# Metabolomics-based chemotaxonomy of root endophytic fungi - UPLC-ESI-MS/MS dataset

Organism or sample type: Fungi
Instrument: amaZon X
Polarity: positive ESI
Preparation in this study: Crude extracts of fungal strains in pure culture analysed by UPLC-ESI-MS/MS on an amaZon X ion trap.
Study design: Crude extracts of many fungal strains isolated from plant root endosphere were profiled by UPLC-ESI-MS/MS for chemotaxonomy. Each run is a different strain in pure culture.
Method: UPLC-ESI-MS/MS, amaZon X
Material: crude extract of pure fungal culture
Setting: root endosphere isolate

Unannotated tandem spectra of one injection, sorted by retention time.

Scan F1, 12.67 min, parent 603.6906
333.082[38]|355.303[37]|393.205[95]|471.446[35]|496.803[35]|515.387[40]|556.428[41]|559.295[100]|563.897[55]|569.209[52]|572.178[50]|584.181[64]|585.462[61]|586.357[37]

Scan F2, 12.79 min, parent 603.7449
331.053[21]|333.214[100]|375.084[21]|390.432[23]|417.084[17]|435.366[21]|451.179[29]|487.273[16]|495.965[22]|497.303[18]|531.616[39]|557.866[25]|560.585[28]|573.706[69]

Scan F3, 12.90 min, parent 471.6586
215.115[31]|258.991[40]|288.084[49]|329.052[46]|348.803[41]|356.335[28]|387.116[36]|408.834[31]|429.263[37]|435.178[71]|451.178[40]|453.244[36]|454.316[100]|455.149[39]

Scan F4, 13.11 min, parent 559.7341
198.991[19]|235.053[8]|299.247[8]|307.303[29]|349.080[28]|472.397[8]|494.334[38]|515.403[100]|516.427[6]|518.366[18]|524.397[10]|540.959[11]|541.418[26]

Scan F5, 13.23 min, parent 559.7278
349.137[100]|350.287[55]|373.178[63]|413.428[77]|429.197[49]|431.116[88]|452.522[74]|471.459[64]|472.397[73]|507.803[51]|515.329[71]|517.181[74]|541.183[69]|546.075[71]

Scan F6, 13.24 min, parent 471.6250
208.834[25]|243.960[19]|260.052[5]|319.709[25]|343.312[11]|353.216[43]|391.711[7]|399.272[41]|414.241[90]|425.241[6]|427.209[12]|427.493[36]|435.804[100]|441.271[11]

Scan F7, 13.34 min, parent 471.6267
329.186[35]|329.772[34]|338.200[58]|339.168[100]|355.109[38]|359.196[39]|391.355[41]|429.124[39]|429.766[34]|434.772[36]|435.254[35]|435.747[42]|436.292[42]|454.221[41]

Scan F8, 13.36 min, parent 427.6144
243.096[17]|253.051[18]|255.107[16]|256.205[14]|285.205[21]|301.085[19]|327.222[19]|341.170[16]|363.282[22]|381.267[41]|391.347[14]|407.291[31]|409.293[100]|410.236[27]

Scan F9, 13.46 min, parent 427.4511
197.043[23]|255.209[39]|267.130[44]|285.154[36]|303.191[37]|309.165[26]|328.059[25]|384.180[28]|391.247[54]|396.181[23]|407.257[66]|408.353[39]|409.030[35]|409.408[100]

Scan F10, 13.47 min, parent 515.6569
240.292[22]|422.505[100]|423.456[27]

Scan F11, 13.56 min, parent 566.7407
341.310[70]|342.298[18]|359.303[4]|385.776[5]|386.286[10]|387.240[100]|387.730[49]|388.218[40]|388.738[24]|415.191[8]|489.263[4]|507.241[12]|509.212[5]

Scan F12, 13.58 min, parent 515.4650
240.230[16]|262.991[5]|395.291[7]|422.494[100]|435.236[10]|436.301[4]|496.462[8]|497.070[7]

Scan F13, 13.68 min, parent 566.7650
313.232[5]|327.211[15]|341.262[5]|357.239[13]|387.221[7]|387.728[5]|388.171[6]|551.343[100]

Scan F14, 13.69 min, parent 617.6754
360.179[39]|370.209[59]|423.272[47]|497.366[34]|533.314[33]|534.303[35]|535.178[60]|536.289[83]|571.215[35]|573.349[95]|577.085[38]|578.834[43]|581.328[52]|598.235[100]

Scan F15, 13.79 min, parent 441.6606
135.094[36]|145.106[28]|173.145[41]|177.154[48]|189.241[48]|215.179[55]|217.144[60]|233.030[100]|235.145[34]|277.203[47]|285.140[30]|287.236[49]|365.291[27]|405.320[41]

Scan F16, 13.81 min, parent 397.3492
199.133[7]|241.218[15]|251.118[24]|253.257[9]|269.234[27]|270.133[9]|293.188[38]|297.187[7]|307.197[15]|311.198[96]|312.210[24]|325.187[13]|377.283[100]|378.296[37]

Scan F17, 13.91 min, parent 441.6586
177.147[89]|187.077[50]|189.120[62]|211.024[56]|235.150[95]|247.164[78]|273.160[47]|287.229[65]|395.224[95]|400.150[48]|422.258[61]|423.276[54]|424.206[57]|425.323[100]

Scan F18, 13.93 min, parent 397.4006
201.155[8]|251.112[12]|253.151[11]|269.139[32]|271.229[13]|283.189[12]|293.155[30]|307.215[10]|311.196[84]|312.160[25]|325.212[18]|335.174[10]|377.289[100]|378.294[43]

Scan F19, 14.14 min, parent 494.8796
197.047[8]|255.119[20]|268.285[9]|270.307[96]|283.104[16]|321.240[7]|381.298[100]|382.297[22]|383.288[32]|384.299[8]|449.257[31]|476.393[10]|477.300[69]|478.337[17]

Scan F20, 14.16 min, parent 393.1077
113.100[10]|149.012[100]|150.054[12]|166.986[25]|168.043[5]|259.919[6]|260.294[7]|260.987[7]|279.081[48]|279.949[5]|281.146[7]|375.313[4]

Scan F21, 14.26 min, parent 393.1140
113.143[12]|149.008[100]|150.024[7]|166.993[20]|259.931[4]|260.852[9]|267.139[5]|268.134[7]|279.037[46]|280.046[7]|281.088[5]|375.242[4]

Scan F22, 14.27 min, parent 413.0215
159.173[7]|188.935[7]|231.174[7]|268.151[10]|269.189[10]|283.137[7]|287.117[7]|299.134[7]|301.114[41]|375.247[6]|377.246[6]|393.294[100]|394.295[21]|395.348[13]

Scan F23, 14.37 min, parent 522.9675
255.196[5]|269.318[4]|270.279[87]|298.339[100]|299.339[19]|461.312[4]|503.320[5]

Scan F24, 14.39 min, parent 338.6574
121.097[8]|135.106[9]|137.163[6]|149.151[14]|163.128[9]|191.176[8]|205.145[7]|219.199[7]|254.236[8]|282.272[7]|303.295[85]|304.245[14]|321.275[100]|322.277[16]

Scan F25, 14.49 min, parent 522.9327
239.076[9]|255.096[19]|270.324[100]|297.127[41]|299.328[24]|330.801[8]|365.238[8]|407.318[10]|423.327[8]|465.352[81]|475.337[10]|476.187[9]|504.980[9]|506.285[13]

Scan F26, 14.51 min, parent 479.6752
197.078[100]|198.052[6]|239.092[6]|265.185[6]|325.717[5]|328.866[6]|329.803[12]|355.259[7]|357.249[5]|366.332[6]|375.273[7]|458.310[7]|460.308[7]|462.500[14]

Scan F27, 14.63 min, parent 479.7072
197.076[100]|198.028[13]|239.135[25]|329.178[15]|433.282[24]|443.272[13]|457.189[11]|458.231[16]|458.742[17]|459.279[16]|460.349[16]|460.819[16]|461.169[13]|462.029[11]

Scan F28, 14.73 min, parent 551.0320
227.268[5]|296.250[5]|298.371[100]|341.221[5]|439.309[5]|491.313[5]|507.259[4]|535.360[67]

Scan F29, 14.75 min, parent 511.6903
197.090[19]|213.080[11]|255.097[100]|256.150[12]|492.264[4]|493.355[4]

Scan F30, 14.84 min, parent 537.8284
197.095[15]|213.026[16]|215.143[4]|255.136[100]|256.177[20]|425.339[49]|426.311[9]|427.371[12]|491.395[12]|492.387[10]
